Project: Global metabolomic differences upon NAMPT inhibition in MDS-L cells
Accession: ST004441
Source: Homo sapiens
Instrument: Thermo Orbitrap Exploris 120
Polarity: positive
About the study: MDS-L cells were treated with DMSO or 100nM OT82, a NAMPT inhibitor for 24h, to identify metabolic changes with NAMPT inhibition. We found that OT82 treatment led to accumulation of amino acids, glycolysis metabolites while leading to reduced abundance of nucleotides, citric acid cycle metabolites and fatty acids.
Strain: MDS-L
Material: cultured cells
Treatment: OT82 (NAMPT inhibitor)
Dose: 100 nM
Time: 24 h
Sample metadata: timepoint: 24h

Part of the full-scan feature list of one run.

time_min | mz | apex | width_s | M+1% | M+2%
4.60 | 118.086 | 2.7e5 | 3 | - | -
4.60 | 224.128 | 2.6e4 | 4 | - | -
4.60 | 68.993 | 4.2e5 | 2 | - | -
4.60 | 158.972 | 3.6e4 | 17 | - | -
4.60 | 181.996 | 6.2e4 | 8 | - | -
4.60 | 132.978 | 2.7e4 | 3 | - | -
4.61 | 96.515 | 3.0e4 | 1 | - | -
4.61 | 101.011 | 8.5e4 | 3 | - | -
4.61 | 100.033 | 3.0e4 | 4 | - | -
4.62 | 114.972 | 2.9e5 | 7 | - | -
4.62 | 137.964 | 2.6e4 | 4 | - | -
4.63 | 68.993 | 3.6e5 | 3 | - | -
4.63 | 109.023 | 2.9e5 | 8 | - | -
4.63 | 241.216 | 2.6e4 | 4 | - | -
4.63 | 119.029 | 8.2e4 | 3 | - | -
4.63 | 274.901 | 2.6e4 | 3 | - | -
4.63 | 89.002 | 2.6e4 | 5 | - | -
4.64 | 115.964 | 2.9e5 | 3 | - | -
4.64 | 87.506 | 3.7e4 | 6 | - | -
4.64 | 126.987 | 2.9e4 | 5 | - | -
4.64 | 243.159 | 2.5e4 | 4 | - | -
4.64 | 153.091 | 3.0e4 | 9 | - | -
4.65 | 69.994 | 3.5e4 | 17 | - | -
4.65 | 113.029 | 3.5e4 | 1 | - | -
4.65 | 67.996 | 2.7e4 | 5 | - | -
4.66 | 101.012 | 9.0e4 | 4 | - | -
4.66 | 119.517 | 3.1e4 | 9 | - | -
4.66 | 95.086 | 3.0e4 | 9 | - | -
4.66 | 112.021 | 3.0e4 | 5 | - | -
4.67 | 200.991 | 2.8e4 | 8 | - | -
4.67 | 166.086 | 2.6e4 | 6 | - | -
4.68 | 112.520 | 7.0e4 | 1 | - | -
4.68 | 119.029 | 6.7e4 | 5 | - | -
4.68 | 281.248 | 2.9e4 | 8 | - | -
4.68 | 120.027 | 2.8e4 | 2 | - | -
4.69 | 126.987 | 3.3e4 | 4 | - | -
4.69 | 370.355 | 3.0e4 | 12 | - | -
4.69 | 288.196 | 2.7e4 | 4 | - | -
4.69 | 68.993 | 3.6e5 | 3 | - | -
4.69 | 98.016 | 4.6e4 | 2 | - | -
